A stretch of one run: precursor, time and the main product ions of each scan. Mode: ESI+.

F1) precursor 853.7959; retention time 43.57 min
81.0490 7
95.0620 12
109.1451 6
184.0780 8
240.3010 5
265.1920 6
551.5530 11
552.5530 28
553.5471 55
554.5001 38
577.4700 6
578.5671 43
579.5891 100
580.5710 82

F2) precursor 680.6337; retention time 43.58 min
95.0861 4
135.1511 5
147.0470 6
311.8990 4
312.2770 100
312.8340 4
369.3400 20
383.3950 4
495.3270 12
551.3740 25
607.3730 20
662.8380 5
663.3640 6
663.6950 4

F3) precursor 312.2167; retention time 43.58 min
57.0151 63
73.0410 24
147.0350 17
149.1020 19
221.0791 29
222.0480 74
225.0390 22
225.9081 25
231.1030 18
239.0170 44
240.0600 100
249.1380 51
267.2080 27
277.2110 17

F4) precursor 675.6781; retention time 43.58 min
147.1451 12
161.1461 15
369.3770 47
370.3661 100
371.3770 97
384.7960 14
385.7940 28
400.6910 12
427.7990 21
469.8740 28
484.8880 13
511.8510 28
526.9630 16
553.9960 45

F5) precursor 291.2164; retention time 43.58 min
56.9991 32
81.0400 15
95.0150 14
104.9590 15
107.0880 13
121.0540 100
135.1040 14
137.0340 11
149.0781 14
196.9671 31
213.2200 17
231.0820 13
245.1571 16
273.2110 16

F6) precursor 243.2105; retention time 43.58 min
54.9301 33
56.9230 37
81.0851 46
95.0741 72
105.0211 34
109.0560 57
121.0410 47
132.9680 34
135.1730 60
146.9951 100
149.0000 49
161.1440 88
173.1520 31
187.1550 65

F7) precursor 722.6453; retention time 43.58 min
74.0010 100
88.9100 7
95.1130 7
132.9581 6
147.0621 18
168.1780 6
184.0601 17
185.1891 7
212.1960 6
398.3570 7
576.5090 6
598.5420 26
662.7160 9
663.3340 7

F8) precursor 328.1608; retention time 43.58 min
57.0071 6
73.0261 7
91.0311 7
99.0081 20
102.0690 8
220.8581 47
221.1911 38
224.9280 26
227.0360 5
229.0070 5
230.0340 5
234.0491 4
239.1051 100
286.0060 5

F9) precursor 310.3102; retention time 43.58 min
57.0470 45
58.9940 85
69.0500 21
83.0411 15
97.0290 28
101.0230 100
111.0950 16
121.0441 14
123.0691 19
162.9380 13
250.0820 19
265.0970 24
275.0960 21
293.1560 17

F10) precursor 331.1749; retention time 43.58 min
54.9770 7
56.9481 9
71.0280 5
73.0330 9
98.9290 100
116.9600 7
149.0890 5
175.0030 5
176.9860 7
228.9500 33
247.0310 6
270.9380 15
271.2680 22
313.0991 8

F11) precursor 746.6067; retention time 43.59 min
86.1070 3
88.1161 11
88.9530 2
184.0010 100
184.9340 4
286.3110 12
457.8280 3
541.8700 4
605.5731 8
622.5580 6

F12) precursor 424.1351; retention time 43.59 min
56.9171 4
85.0630 3
89.0851 4
99.0760 100
102.0740 3
133.1661 7
202.0810 3
352.0450 9
352.3690 6
353.6960 17
354.0720 5
355.8241 5
364.1041 3
407.2500 6

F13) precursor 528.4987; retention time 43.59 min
82.9930 4
84.9620 3
86.1031 5
93.0720 3
102.0571 55
103.1231 13
104.1080 56
122.8870 3
133.1060 5
184.1160 100
258.1570 3
314.9360 2
445.6670 3
511.4831 15

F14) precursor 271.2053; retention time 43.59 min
56.9680 87
69.0120 57
71.0210 43
83.0411 61
88.0360 60
95.1260 69
99.1300 54
109.1020 88
123.1180 50
135.0881 59
141.9831 94
147.0311 75
158.9720 52
228.9870 100

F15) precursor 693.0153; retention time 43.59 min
147.0541 20
352.7590 29
369.3040 100
380.7650 23
422.9120 21
464.9060 18
480.0520 25
483.0090 22
496.6830 19
510.8070 13
521.9171 17
549.1310 56
581.0751 16
691.0680 15

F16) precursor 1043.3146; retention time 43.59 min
356.6691 16
384.7631 41
400.7101 11
424.8510 11
426.7600 18
468.8750 26
510.7270 22
511.1030 26
520.9050 10
525.6320 19
526.0720 34
553.0291 100
584.9610 21
698.8801 16

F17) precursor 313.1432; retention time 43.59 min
54.9330 34
57.0051 48
69.0680 22
71.0811 31
81.0470 33
91.0230 60
91.9840 26
97.1101 24
121.1530 51
139.0610 98
149.0070 58
185.1030 26
203.0590 100
226.0450 26

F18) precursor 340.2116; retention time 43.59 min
55.0370 31
57.0280 100
70.0090 27
94.9770 27
100.1290 73
109.9270 26
151.0681 27
182.1451 46
193.2170 32
210.0740 73
213.1720 56
227.1900 49
249.0450 62
284.2621 28

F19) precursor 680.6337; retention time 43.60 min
123.0400 4
147.0161 3
149.0260 4
217.1321 3
244.2170 4
312.2780 100
313.3480 62
369.2100 5
370.4300 16
496.3141 8
552.2930 6
608.4380 18
663.4030 4
664.4650 8

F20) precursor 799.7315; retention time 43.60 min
86.0580 3
88.0660 13
141.9780 100
184.1030 63

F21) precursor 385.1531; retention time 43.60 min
72.9731 28
91.0370 31
148.9420 31
162.0390 20
166.9411 35
222.9650 21
223.2670 30
225.0361 70
226.0120 40
227.0101 100
241.0600 41
299.0710 27
300.9710 39
358.7451 85

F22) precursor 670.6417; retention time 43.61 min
83.0451 7
95.0390 15
135.0900 7
147.1080 12
148.1150 7
149.0840 8
161.0591 15
161.9931 9
190.1021 6
243.0851 6
287.1870 7
369.3730 45
370.3710 100
371.3860 67

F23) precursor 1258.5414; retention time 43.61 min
369.2831 18
469.8900 25
496.7461 24
498.0160 20
511.8221 27
512.8410 16
538.9600 45
539.9221 42
578.7600 16
607.2521 21
619.9100 22
620.8701 100
621.6880 79
622.0101 48

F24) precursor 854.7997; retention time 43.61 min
109.0560 15
124.9890 13
184.0290 87
551.7671 14
552.5771 41
553.2841 18
553.6770 38
554.0161 15
554.4371 53
555.3741 29
578.6040 18
579.7271 45
580.6030 100
581.6080 81

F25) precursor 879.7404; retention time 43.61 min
81.0611 16
83.0751 11
95.0780 21
109.0950 11
576.5660 20
577.5861 57
578.5770 85
579.5710 93
580.5830 100
581.5710 38
582.5861 33
604.6151 36
605.5380 95
606.5940 87

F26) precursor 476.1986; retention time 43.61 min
88.0350 35
142.0980 100
149.0300 24
221.1700 27
222.0800 24
223.0480 35
226.9230 51
227.9611 39
239.2100 28
240.0020 23
298.0830 42
300.9890 42
302.0921 32
372.2980 53

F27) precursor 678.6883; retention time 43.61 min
161.1101 14
358.7490 14
369.3500 21
370.3791 75
371.3181 100
386.6750 39
401.7680 14
428.8000 36
443.7220 10
470.8730 45
485.8680 18
512.8770 34
527.9130 32
554.9660 53

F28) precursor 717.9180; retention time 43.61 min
184.1030 78
386.7560 100
427.7630 36
428.8900 74
470.8740 74
485.7720 41
512.9350 85
516.7661 28
523.8770 45
545.0320 62
580.8480 34
594.0350 30
608.0181 36
717.9210 48

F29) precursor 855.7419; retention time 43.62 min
80.9321 7
83.0800 13
95.0240 8
107.0831 5
184.0291 32
185.0401 8
239.2140 6
551.4891 48
552.4300 8
554.4841 8
573.5550 79
577.5740 62
580.6660 4
599.5880 100

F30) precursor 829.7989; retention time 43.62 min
71.0921 3
81.1091 4
83.0191 2
85.0790 2
97.0480 2
109.0411 3
184.0750 19
225.1810 6
523.5630 38
570.5710 100
646.6220 2

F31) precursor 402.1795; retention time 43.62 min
98.9380 59
100.0850 23
149.0461 28
166.9931 31
171.1660 27
221.1030 52
222.1500 54
225.0370 86
225.9500 100
239.0480 48
240.0130 69
296.0500 96
300.0410 49
314.0800 27

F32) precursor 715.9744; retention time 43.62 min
356.7831 18
384.7090 93
399.7940 40
426.8091 100
441.8200 42
468.9200 73
483.7860 31
510.8960 97
514.8181 64
542.9241 35
564.9380 16
578.9301 65
591.9860 23
606.0140 55

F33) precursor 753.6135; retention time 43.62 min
86.0760 4
184.0750 100
185.0511 26
186.1320 12
570.5040 6

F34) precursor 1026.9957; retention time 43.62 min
95.0741 16
109.1250 14
121.0910 8
135.0791 15
147.1481 24
149.0441 13
161.0260 28
175.1490 14
203.1710 9
215.1160 8
243.1971 10
259.2550 9
287.2470 7
369.3831 100

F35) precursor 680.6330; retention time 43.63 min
81.0990 8
94.0630 8
161.0771 7
264.1771 8
274.3320 11
312.2680 59
312.6660 7
313.2851 100
313.8321 7
314.2821 32
370.3361 22
371.4071 17
409.3130 15
526.3540 7

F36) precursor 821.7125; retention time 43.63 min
80.9140 5
163.9250 19
184.0370 68
185.1790 4
312.3481 23
470.1481 4
522.4951 8
548.5670 12
549.4910 4
550.4420 6
576.5621 15
638.3600 4
680.6750 100
681.4421 7

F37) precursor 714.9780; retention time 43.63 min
355.7680 32
383.8940 84
398.7531 23
425.6990 92
440.7610 24
467.8460 66
482.8300 30
509.9160 100
513.8070 29
541.7460 23
562.9130 18
577.6950 35
578.0471 22
605.0050 37

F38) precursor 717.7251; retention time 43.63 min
184.0161 100
384.8900 12
386.6901 24
401.7670 14
427.6850 12
428.7090 23
443.7740 11
470.9341 28
485.9520 13
512.9210 42
523.9820 17
581.0340 31
593.9440 10
607.9061 21

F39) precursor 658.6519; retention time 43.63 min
81.0430 52
93.0940 7
95.0301 11
107.0720 7
109.1310 8
123.0700 7
237.0651 7
243.2710 6
369.3390 28
370.4160 100
382.3690 38
492.8210 10
507.7640 10
534.8760 14

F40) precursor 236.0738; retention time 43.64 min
55.9510 10
56.9821 62
57.9480 26
77.0241 12
95.1020 62
102.0291 12
104.0250 21
105.0090 8
107.0810 8
141.0810 44
179.0660 11
180.1310 46
194.1660 10
219.1330 100

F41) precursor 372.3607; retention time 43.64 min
57.0640 32
73.0431 40
91.0411 45
101.0850 46
111.0500 88
112.0431 28
129.1440 100
130.1261 35
147.0511 75
148.0730 57
149.0580 43
285.9930 71
356.0500 39
358.7390 58

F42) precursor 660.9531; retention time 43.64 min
81.0680 71
370.2780 67
371.4211 52
381.8060 17
382.2401 26
424.7100 61
451.7260 63
466.7180 33
467.0890 18
493.8770 78
508.8990 67
522.8810 26
535.9410 100
617.9190 93

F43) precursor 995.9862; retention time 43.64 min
135.0931 19
161.0310 9
193.1890 11
195.0280 13
281.7990 8
287.2190 10
321.1971 14
338.3311 73
369.0640 13
369.3871 100
581.8960 13
649.7070 8
932.4460 11
978.1500 18

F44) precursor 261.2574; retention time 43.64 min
56.9820 32
69.0740 34
71.0940 25
81.0620 48
83.0311 23
93.0270 38
95.0950 100
107.1050 74
109.0370 66
121.1401 60
135.0900 76
149.0231 81
163.1010 27
205.1900 26

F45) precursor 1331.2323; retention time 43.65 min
184.2110 7
305.2100 32
326.6780 7
369.6560 7
468.8690 6
504.8640 9
552.5240 8
574.6810 6
584.2680 6
604.2270 8
622.8820 11
663.8610 10
673.6761 100
680.8330 27

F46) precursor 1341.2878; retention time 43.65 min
263.9880 8
312.2070 5
488.2060 19
629.7160 12
633.1250 9
680.2520 6
680.5920 19
681.2070 8
681.6920 100
682.6260 68
683.6381 19
727.2180 8
838.9550 7
1323.2040 39

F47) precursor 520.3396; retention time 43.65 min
102.0950 19
104.1290 50
159.0600 4
161.0770 3
183.9980 100
225.1690 3
239.0670 3
264.2940 6
298.9980 4
299.8500 3
383.2110 4
502.3441 9
502.8420 4
520.3431 38

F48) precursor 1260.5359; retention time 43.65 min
357.7310 18
384.8130 19
456.0401 27
494.8100 23
496.7300 35
497.9960 23
498.9271 29
511.9171 21
538.8730 24
540.8410 46
541.4791 19
621.0211 21
621.9110 93
622.9180 100

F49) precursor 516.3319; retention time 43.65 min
73.9271 15
85.1170 38
90.0640 7
119.0441 100
131.0030 7
134.9560 11
143.0110 7
147.0361 8
253.1451 9
281.1000 8
327.1911 31
355.2400 67
415.2950 21
498.2391 21

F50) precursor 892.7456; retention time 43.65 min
97.0890 17
183.9660 17
189.0701 16
339.0800 100
340.9301 23
354.9830 31
539.8340 30
580.0001 20
591.3441 26
592.5681 42
593.4100 67
604.5270 17
605.2850 19
845.7030 50

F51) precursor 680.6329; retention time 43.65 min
109.1390 20
149.0910 17
163.1590 18
184.1240 20
311.2801 100
369.3701 27
371.3491 65
372.3671 41
373.3361 17
429.8710 17
471.8360 24
513.8270 17
555.9821 35
661.4681 69

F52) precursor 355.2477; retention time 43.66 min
56.9870 23
73.0070 66
91.0031 62
111.0671 6
147.0410 6
148.9870 6
151.1470 8
165.1240 8
221.0380 7
249.1350 21
267.1630 16
268.9451 15
277.0810 12
284.9970 100

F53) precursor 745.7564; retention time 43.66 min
86.0340 4
88.1040 100
95.0750 2
184.0871 82
185.1010 16
414.8170 3
427.8870 2
456.9980 4
470.9850 2
498.8500 3
540.8331 7
604.5211 10
604.9700 4
622.8090 5

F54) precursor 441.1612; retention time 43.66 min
99.0871 100
111.1360 5
121.0840 5
135.1281 4
153.0141 5
158.9821 10
181.0491 4
341.3710 4
352.1140 33
356.6610 38
370.9310 6
381.3030 16
384.9830 7
399.0010 9

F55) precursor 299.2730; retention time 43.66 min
54.9330 50
56.9790 71
81.0350 62
93.0790 47
95.0071 83
109.1100 77
133.1581 60
135.1380 69
147.1460 89
159.0450 84
161.1131 50
173.2041 55
187.1360 63
281.0380 100

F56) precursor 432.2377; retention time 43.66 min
68.9230 5
99.0141 6
119.0680 100
122.9761 4
128.8891 7
133.0760 4
135.0190 36
147.0260 5
164.7950 3
167.1331 6
281.8781 3
327.0970 6
361.8781 11
414.0651 5

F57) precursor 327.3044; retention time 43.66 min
56.9540 28
95.0450 23
99.0021 100
121.1331 19
133.1290 25
145.0280 26
153.0681 34
159.0430 30
161.0941 20
173.0490 30
175.0330 21
201.1920 24
215.1090 32
233.0190 55

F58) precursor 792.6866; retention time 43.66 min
86.0560 5
88.0990 8
124.9730 2
142.0950 68
184.0811 100
185.0051 2
262.3180 3
263.9720 3
314.2330 4
315.2940 10
519.5660 3
521.5580 5
651.6550 9
775.4320 4

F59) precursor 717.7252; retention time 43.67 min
147.0980 7
184.0400 100
369.2650 25
387.8790 7
400.7861 7
428.7790 12
468.8850 6
469.6820 7
471.7930 11
496.8590 10
512.7950 8
513.9020 15
577.6121 10
609.0460 11

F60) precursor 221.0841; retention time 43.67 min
57.0030 4
73.0601 29
74.0571 4
74.9921 9
81.0041 4
90.9700 28
93.0530 18
121.0140 4
135.0240 4
139.0190 4
149.0251 100
163.0250 4
176.9860 8
208.9420 10

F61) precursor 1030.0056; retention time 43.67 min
109.1501 21
121.1000 22
122.1260 30
135.1130 34
146.9580 65
161.0581 30
175.1691 34
229.1211 23
243.1540 29
258.2140 27
259.1830 42
369.3810 75
371.3380 100
372.4081 21

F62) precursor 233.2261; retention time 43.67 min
54.9991 14
58.8910 9
83.1080 13
95.0950 11
101.0100 9
107.1000 16
111.1100 38
122.0801 13
135.9510 8
146.9870 8
155.0900 64
173.0750 62
199.0141 8
217.0491 100

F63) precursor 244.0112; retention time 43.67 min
54.9230 88
73.0480 29
81.0611 15
82.9781 100
95.0250 25
96.0700 14
135.1340 19
136.0840 15
147.0450 18
148.1580 33
159.9600 26
162.0811 29
188.0540 23
216.0030 15

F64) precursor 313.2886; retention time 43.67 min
54.8931 42
56.9921 6
81.0960 23
91.0780 100
92.0220 54
95.0701 4
99.0010 6
109.0670 3
111.0700 3
147.0200 3
149.0060 45
149.9801 27
225.0880 51
225.9170 6

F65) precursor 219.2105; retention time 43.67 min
69.0810 2
77.0670 18
79.0620 4
81.0290 3
93.0520 4
95.1240 100
105.0470 16
107.1050 8
121.0520 6
135.0780 5
140.9621 31
149.1091 3
163.0711 3
177.0400 5

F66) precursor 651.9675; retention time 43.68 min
264.2480 9
355.6631 12
363.4370 14
383.7580 20
384.1910 12
426.0480 17
440.8850 11
467.9320 44
482.8770 20
509.5380 12
509.9970 37
524.8850 39
551.9450 100
583.8970 27

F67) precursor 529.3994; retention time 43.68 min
86.1170 5
102.0861 30
103.0490 4
104.0200 64
184.0540 100
511.4910 20

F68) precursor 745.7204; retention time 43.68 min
88.0791 100
104.0580 2
184.0851 75
185.0911 6
386.6880 2
414.7931 5
456.9000 2
505.4370 2
513.4971 5
513.9420 3
540.9340 6
580.6531 2
604.5380 10
622.9271 5

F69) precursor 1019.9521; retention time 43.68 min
81.0580 8
95.1161 11
133.0920 9
135.1100 16
147.0661 28
149.0170 10
161.0110 24
175.0691 10
201.0051 7
203.1501 6
215.1831 12
259.1530 14
287.2101 8
369.3820 100

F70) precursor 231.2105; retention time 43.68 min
56.9210 36
69.0711 44
80.9681 69
95.0830 65
105.0560 42
109.0940 44
119.0830 74
121.0800 38
133.0860 100
135.1201 64
147.0901 94
149.1031 48
161.1130 69
174.9970 39

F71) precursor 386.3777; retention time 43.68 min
73.0530 23
74.0070 24
91.0370 29
148.9970 30
167.1050 20
221.0241 22
222.0831 38
225.1010 80
226.0721 100
239.0000 32
240.0080 45
299.9680 25
358.9420 42
369.3760 35

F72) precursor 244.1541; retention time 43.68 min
54.9251 99
73.0000 22
83.0700 100
95.0290 28
109.0710 18
134.1111 21
135.1510 22
136.0741 17
147.0810 24
148.1351 35
150.1310 16
159.8870 32
161.9630 27
188.1310 25

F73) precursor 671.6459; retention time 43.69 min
81.0340 10
125.0830 9
135.0500 17
147.1441 13
148.0150 12
150.1591 15
161.1060 11
162.0030 7
234.2411 7
303.2780 31
369.3110 30
370.2541 82
371.3871 100
372.3690 58

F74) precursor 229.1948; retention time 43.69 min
68.9660 41
93.0660 43
95.1051 70
100.0540 77
108.0300 41
120.0910 45
134.0261 61
135.0140 49
148.0190 59
160.0490 48
170.0621 52
174.1680 100
184.0051 83
202.1180 70

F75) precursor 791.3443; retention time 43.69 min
86.0490 5
88.0370 11
121.0780 3
142.0621 48
160.9190 3
184.0580 100
264.2551 5
313.9970 3
314.3751 26
315.3840 54
521.3990 5
736.0171 3
742.1980 2
775.3311 15

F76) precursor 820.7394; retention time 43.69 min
81.0170 4
95.0960 6
125.0720 4
184.0710 100
521.4580 7
523.4620 20
547.4570 22
548.1121 4
549.5081 28
575.3781 9
575.6850 4
577.4330 4
679.5400 7
820.7460 4

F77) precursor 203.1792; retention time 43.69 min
55.0421 14
67.0581 18
81.0831 32
91.0591 21
93.0370 37
95.0880 100
105.0080 33
107.1161 50
109.0711 47
119.0640 33
121.0581 59
135.0710 17
147.0740 78
161.0271 74

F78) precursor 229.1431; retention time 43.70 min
68.9951 18
95.0360 16
100.0151 100
105.1021 10
109.1390 11
114.0130 14
119.0840 13
121.1470 11
133.1091 16
135.1510 12
145.1250 9
147.0491 22
159.0500 16
173.0891 15

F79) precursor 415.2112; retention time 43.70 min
73.0020 12
74.0200 7
85.0690 6
91.0020 6
101.9910 5
119.0140 100
120.0850 64
128.9750 4
135.0391 5
202.0280 4
344.9260 9
346.0530 18
363.3761 4
381.3440 4

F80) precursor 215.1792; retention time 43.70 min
54.8980 42
81.0660 33
82.9540 26
88.0350 63
95.0290 27
108.0841 29
114.1050 44
120.0690 35
121.0230 28
122.9750 53
134.1720 49
146.0710 38
160.2010 100
187.9510 55

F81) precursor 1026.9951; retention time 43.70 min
80.9890 24
95.0470 11
109.0910 9
133.0640 12
135.1730 16
147.0740 41
161.0140 20
175.0660 14
179.1881 9
217.2730 15
219.2590 11
229.2540 9
369.0201 11
369.4220 100

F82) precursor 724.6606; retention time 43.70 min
73.9990 100
95.1110 5
147.0660 4
166.1621 5
171.1081 5
184.1840 7
201.1010 5
266.1960 7
361.2450 21
364.2310 10
438.3580 5
517.4100 7
587.4301 4
706.6540 4

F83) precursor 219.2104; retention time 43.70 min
76.9800 21
77.9820 12
95.0281 100
96.0390 94
105.0750 15
105.9530 17
107.0470 14
108.0970 12
121.1370 12
122.0601 11
136.0650 11
140.9720 28
141.9361 32
178.0930 25

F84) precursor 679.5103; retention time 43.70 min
94.9660 10
133.1661 8
136.1531 10
147.0960 9
209.1871 11
311.3151 100
336.2271 12
369.3191 15
370.2410 18
371.2271 22
372.2560 19
373.4590 22
435.2391 11
661.5790 65

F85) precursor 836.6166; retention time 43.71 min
86.0581 3
95.1240 2
184.0870 100
185.0600 4
186.0131 2
242.2270 2
537.4590 3
551.5270 10
565.5430 13
565.8721 5
579.6070 3

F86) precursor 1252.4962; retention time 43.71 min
427.8000 36
454.8360 25
455.7040 18
469.7581 23
504.9960 22
523.9670 21
538.9951 32
579.9091 19
600.0400 19
619.8691 21
621.1570 98
621.8970 100
622.2420 26
858.8791 17

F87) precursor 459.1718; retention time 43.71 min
72.9501 46
149.0020 87
158.9880 90
166.9971 94
220.9680 70
222.0210 90
225.0480 100
226.1110 92
239.0891 94
240.0550 64
299.1500 88
299.9641 80
300.2671 38
383.2920 68

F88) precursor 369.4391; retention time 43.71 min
72.9270 9
83.0550 23
97.0850 32
98.0020 27
99.0820 11
105.9880 17
108.0110 31
109.8580 100
111.1060 18
112.0090 25
133.8350 49
273.3370 32
287.3470 39
313.3910 11

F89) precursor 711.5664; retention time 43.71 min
83.0470 7
95.1280 8
108.9130 6
120.9980 10
122.9410 6
225.1421 8
272.1861 8
315.2970 11
380.8470 7
534.8060 5
567.4320 6
570.6500 100
574.3951 6
602.0530 7

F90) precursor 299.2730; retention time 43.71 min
56.9671 100
70.9751 54
81.0190 52
82.9210 33
85.0871 33
94.9321 42
108.0720 35
109.0840 39
133.0260 36
134.1050 48
145.0670 36
159.1000 48
218.0860 35
282.2180 53

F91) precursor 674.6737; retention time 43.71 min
95.1031 4
109.0991 6
135.1241 8
147.1171 10
149.0980 4
161.1151 12
175.0600 5
215.1280 4
233.2451 4
243.1650 6
259.1870 5
305.2560 6
306.2710 4
369.3841 100

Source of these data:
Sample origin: Homo sapiens
Instrument: Orbitrap Eclipse
Preparation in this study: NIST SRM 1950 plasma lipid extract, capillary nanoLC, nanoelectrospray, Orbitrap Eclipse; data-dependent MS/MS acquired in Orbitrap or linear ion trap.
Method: MS/MS in quadrupole linear ion trap
Material: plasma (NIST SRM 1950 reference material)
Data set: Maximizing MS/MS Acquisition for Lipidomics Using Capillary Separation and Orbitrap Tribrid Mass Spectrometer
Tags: lipidomics, nanoLC, tribrid instrument
Repository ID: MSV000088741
